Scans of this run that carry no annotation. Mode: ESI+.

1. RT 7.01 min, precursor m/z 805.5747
184.073=0.04|185.080=0.01|443.261=0.01|447.286=0.01|502.331=0.11|503.334=0.01|506.359=0.08|521.310=0.01|523.318=0.01|603.538=0.04|622.485=0.01|663.436=0.04|663.945=0.01|664.261=0.01|665.463=0.01|746.509=0.02|746.548=0.01|747.598=0.02|761.457=0.01|765.469=0.02|786.603=0.04|787.604=0.01|802.992=0.01|803.036=0.01|805.572=1.00

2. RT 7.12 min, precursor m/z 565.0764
116.968=0.02|195.036=0.27|268.951=0.03|295.001=0.02|310.997=0.05|329.010=0.14|353.044=0.04|371.055=1.00|565.083=0.09

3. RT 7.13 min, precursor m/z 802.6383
184.074=0.21|742.567=0.02|744.588=1.00|802.626=0.66

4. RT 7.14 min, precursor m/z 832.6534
184.073=0.13|649.517=0.11|773.508=0.12|774.600=1.00

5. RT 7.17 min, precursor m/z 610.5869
59.063=0.51|264.269=0.05|534.521=0.12|552.536=0.02|608.632=0.02|610.587=1.00

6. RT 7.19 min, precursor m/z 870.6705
184.074=0.10|812.616=1.00|870.666=0.19

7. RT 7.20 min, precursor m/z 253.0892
59.063=0.40|88.938=0.03|114.953=0.03|116.969=0.68|134.978=0.06|152.990=0.03|195.037=1.00|253.089=0.09

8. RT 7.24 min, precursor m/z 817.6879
184.073=0.26|758.522=0.05|759.553=0.04|759.635=1.00|817.681=0.27

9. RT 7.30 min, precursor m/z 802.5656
184.073=1.00|185.077=0.20|219.178=0.05|385.272=0.46|418.289=0.04|418.314=0.11|661.551=0.13|744.587=0.86|785.629=0.06|794.630=0.08|796.635=0.05|800.057=0.05

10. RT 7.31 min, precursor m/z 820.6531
184.074=0.17|762.599=1.00

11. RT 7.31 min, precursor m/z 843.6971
184.074=0.19|785.652=1.00|843.705=0.14

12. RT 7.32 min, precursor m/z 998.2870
184.078=0.01|223.057=0.01|223.071=0.01|266.989=0.01|267.008=0.01|281.053=0.06|341.016=0.06|355.068=0.22|371.100=0.22|371.131=0.01|415.044=0.01|429.089=0.10|445.117=0.13|503.079=0.01|503.108=0.06|741.195=0.04|762.591=0.10|788.589=0.01|788.630=0.04|789.595=0.01|804.547=0.01|810.585=0.01|810.616=0.03|811.695=0.03|963.226=0.03|963.256=0.02|963.288=0.03|998.285=1.00

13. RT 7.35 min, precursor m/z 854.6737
184.073=0.12|796.620=1.00|854.672=0.14

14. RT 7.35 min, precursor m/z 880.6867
184.074=0.10|822.637=1.00|880.690=0.13

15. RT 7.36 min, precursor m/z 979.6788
184.073=0.14|785.650=1.00|979.679=0.20

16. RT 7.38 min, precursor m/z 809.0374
184.074=0.47|185.077=0.04|337.282=0.03|579.544=0.03|580.540=0.10|624.564=0.16|625.514=0.04|625.574=0.73|626.541=0.04|627.536=0.05|721.568=0.04|748.566=0.20|749.482=0.03|749.509=0.03|749.563=1.00|749.625=0.06|750.559=0.09|750.581=0.03|751.515=0.05|774.557=0.03|783.655=0.04|784.581=0.10|785.626=0.04|788.598=0.06|788.626=0.05|789.613=0.07

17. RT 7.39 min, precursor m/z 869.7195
184.074=0.18|811.667=1.00|869.716=0.13

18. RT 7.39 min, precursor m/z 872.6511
184.074=0.16|814.632=0.40|872.653=1.00

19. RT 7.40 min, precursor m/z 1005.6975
184.074=0.14|811.594=0.05|811.667=1.00|1005.693=0.22

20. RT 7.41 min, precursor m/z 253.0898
59.063=0.42|88.938=0.03|114.953=0.02|116.969=0.68|134.979=0.06|152.989=0.02|195.037=1.00|253.092=0.10

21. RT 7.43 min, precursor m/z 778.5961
184.074=0.04|294.314=0.03|307.299=0.04|361.273=0.23|387.289=1.00|392.292=0.43|418.308=0.17|484.281=0.02|510.295=0.06|579.526=0.02|637.552=0.48|720.548=0.02|720.586=0.04|760.579=0.03|776.095=0.03

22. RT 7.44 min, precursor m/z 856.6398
184.074=0.14|798.632=0.44|856.643=1.00

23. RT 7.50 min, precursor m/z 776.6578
184.073=1.00|185.076=0.21|186.077=0.15|385.274=0.06|392.292=0.03|635.542=0.04|716.460=0.05|718.581=0.06|733.506=0.08|774.119=0.02|774.161=0.03

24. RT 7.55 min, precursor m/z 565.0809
116.970=0.03|195.036=0.25|268.949=0.03|310.996=0.05|329.008=0.11|353.040=0.02|371.054=1.00|565.084=0.09

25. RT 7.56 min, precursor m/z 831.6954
184.074=0.28|773.653=0.48|831.691=1.00

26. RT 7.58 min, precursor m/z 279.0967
98.976=0.74|116.985=0.02|121.030=0.02|149.024=0.31|158.012=0.02|158.998=0.48|159.033=0.33|173.051=0.04|177.008=0.05|177.044=0.04|183.038=0.02|201.047=0.45|205.089=0.03|219.021=0.03|219.055=0.15|219.093=0.06|237.108=0.02|279.095=1.00

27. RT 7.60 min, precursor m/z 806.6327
184.073=0.95|185.074=0.04|623.497=0.13|665.590=0.11|747.499=0.14|747.604=0.06|747.632=0.06|748.624=1.00

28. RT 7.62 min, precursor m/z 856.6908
184.074=0.14|673.501=0.02|673.540=0.02|796.606=0.03|796.645=0.12|797.497=0.03|797.532=0.03|798.636=1.00

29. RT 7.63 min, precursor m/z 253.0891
59.063=0.47|88.937=0.03|114.953=0.03|116.969=0.73|134.979=0.07|152.989=0.03|195.037=1.00|253.090=0.14

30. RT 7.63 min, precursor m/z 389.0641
116.969=0.29|134.978=0.04|195.036=1.00|371.055=0.22|389.066=0.07

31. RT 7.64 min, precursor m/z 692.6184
83.089=0.02|100.113=0.33|184.076=0.03|262.260=0.05|263.254=0.02|319.220=0.06|320.202=0.03|321.215=0.01|445.370=0.04|498.383=0.01|575.542=0.04|632.435=0.01|632.488=0.01|675.401=0.03|692.614=1.00

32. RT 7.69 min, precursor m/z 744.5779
59.063=0.01|184.074=0.17|195.038=0.02|355.069=0.01|413.318=0.02|537.492=0.01|580.567=0.03|603.527=0.10|603.554=0.05|666.418=0.02|685.417=0.05|685.465=0.02|686.414=0.03|686.433=0.09|686.460=0.01|715.500=0.01|727.527=0.01|727.538=0.03|727.607=0.01|742.220=0.02|744.587=1.00

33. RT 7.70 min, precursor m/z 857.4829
116.967=0.05|184.074=0.07|195.036=0.74|799.667=0.39|857.481=1.00

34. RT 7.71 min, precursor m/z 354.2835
59.051=0.24|83.093=0.12|87.047=0.16|88.082=0.03|101.098=0.16|102.094=0.05|103.078=1.00|116.972=0.05|148.887=0.10|175.136=0.80|232.983=0.09|233.981=0.26|250.998=0.03|251.997=0.12|291.279=0.04|294.004=0.14|319.245=0.12|319.263=0.06|337.255=0.06|337.313=0.03|354.279=0.89

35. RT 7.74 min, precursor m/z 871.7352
184.074=0.19|813.681=1.00|871.736=0.12

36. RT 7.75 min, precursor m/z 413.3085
136.927=0.03|146.874=0.05|148.891=0.09|162.947=0.20|190.927=0.04|218.028=0.02|219.020=0.08|222.022=0.05|232.984=0.74|233.012=0.04|250.989=0.11|251.003=0.11|264.266=0.09|273.229=0.03|292.078=0.03|293.004=0.94|297.215=0.02|311.014=0.18|348.358=0.05|353.015=0.06|353.036=0.02|353.067=0.03|404.306=0.26|404.333=0.07|413.313=1.00

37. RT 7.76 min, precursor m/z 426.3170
55.058=0.01|86.097=0.01|95.085=0.01|104.109=0.01|118.920=0.01|136.932=0.01|162.947=0.17|180.960=0.01|184.071=0.01|184.078=0.01|198.969=0.01|222.018=0.04|240.034=0.01|264.271=0.16|294.199=0.01|307.204=0.01|349.352=0.01|387.785=0.01|396.787=0.01|400.180=0.01|404.317=0.03|409.317=0.01|417.312=0.10|417.350=0.02|422.338=0.01|426.320=1.00

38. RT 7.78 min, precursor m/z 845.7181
184.074=0.21|787.666=1.00|845.719=0.15

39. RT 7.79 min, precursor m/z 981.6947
184.074=0.14|787.669=1.00|981.696=0.21

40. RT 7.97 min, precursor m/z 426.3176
86.100=0.01|93.073=0.01|104.106=0.01|118.917=0.01|124.997=0.01|136.931=0.01|147.118=0.01|162.947=0.11|184.075=0.01|222.017=0.03|240.032=0.01|240.044=0.01|262.251=0.11|264.270=0.03|406.348=0.01|409.321=0.02|409.357=0.01|411.315=0.03|417.312=0.20|417.348=0.03|426.319=1.00

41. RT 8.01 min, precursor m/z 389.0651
116.968=0.30|134.979=0.04|152.989=0.02|195.036=1.00|371.056=0.21|389.063=0.05

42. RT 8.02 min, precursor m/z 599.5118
59.063=0.33|231.106=0.04|313.265=0.01|316.286=0.03|325.284=0.01|339.288=0.01|339.311=0.04|522.346=0.02|564.498=0.10|564.543=0.02|599.508=1.00

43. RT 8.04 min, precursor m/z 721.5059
59.062=0.04|184.080=0.03|322.233=0.01|349.178=0.02|424.303=0.01|504.339=0.01|579.524=0.01|579.535=0.03|580.537=0.36|661.426=0.02|661.443=0.01|721.502=1.00

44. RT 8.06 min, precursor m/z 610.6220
59.061=0.26|236.230=0.20|281.054=0.06|283.272=0.11|311.255=0.05|313.271=0.27|337.271=0.12|339.284=0.15|355.061=0.02|355.079=0.07|371.349=0.20|552.426=0.09|575.503=1.00|593.370=0.06

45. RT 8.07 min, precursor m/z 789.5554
116.968=0.05|184.074=0.21|185.077=0.02|195.037=1.00|789.549=0.12

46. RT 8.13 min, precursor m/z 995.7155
184.074=0.12|801.680=1.00|935.652=0.02|995.711=0.33

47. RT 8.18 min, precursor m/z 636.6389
59.064=0.17|217.021=0.01|250.252=0.01|263.234=0.01|264.262=0.03|264.276=0.03|337.275=0.08|337.297=0.01|339.294=0.11|430.376=0.06|430.393=0.03|430.412=0.01|441.991=0.02|578.576=0.06|578.606=0.02|600.620=0.06|601.514=0.12|601.539=0.03|618.022=0.02|618.617=0.33|619.525=0.02|636.641=1.00

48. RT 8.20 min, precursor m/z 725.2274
59.064=0.07|195.036=0.04|324.905=0.07|369.339=0.02|427.012=0.56|449.005=0.04|500.923=0.03|542.873=0.02|579.511=0.02|603.029=0.61|621.038=1.00|643.512=0.02|643.539=0.17|643.571=0.04|664.989=0.08|665.110=0.03|666.478=0.09|725.233=0.48

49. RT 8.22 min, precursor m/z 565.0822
116.967=0.03|195.035=0.25|268.948=0.03|310.998=0.05|329.008=0.11|353.044=0.03|371.055=1.00|565.084=0.09

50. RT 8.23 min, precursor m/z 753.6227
59.063=0.04|361.274=0.01|369.355=0.02|390.323=0.02|429.374=0.18|445.362=0.02|455.008=0.02|559.349=0.02|564.510=0.01|570.523=0.04|638.569=0.01|668.599=0.01|691.492=0.01|691.519=0.01|693.454=0.03|693.486=0.01|693.512=0.02|735.589=0.03|736.571=0.02|753.619=1.00

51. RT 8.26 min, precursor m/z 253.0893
59.063=0.45|88.937=0.03|114.953=0.03|116.969=0.76|134.979=0.08|152.988=0.04|195.037=1.00|253.090=0.11

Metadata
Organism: Homo sapiens
Study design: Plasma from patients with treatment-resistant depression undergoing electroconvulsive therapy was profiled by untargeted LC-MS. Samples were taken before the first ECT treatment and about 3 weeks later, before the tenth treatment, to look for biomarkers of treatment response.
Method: QTOF positive mode
Material: blood plasma
Treatment: electroconvulsive therapy
Time: about 3 weeks, before tenth ECT
Clinical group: treatment-resistant depression
Data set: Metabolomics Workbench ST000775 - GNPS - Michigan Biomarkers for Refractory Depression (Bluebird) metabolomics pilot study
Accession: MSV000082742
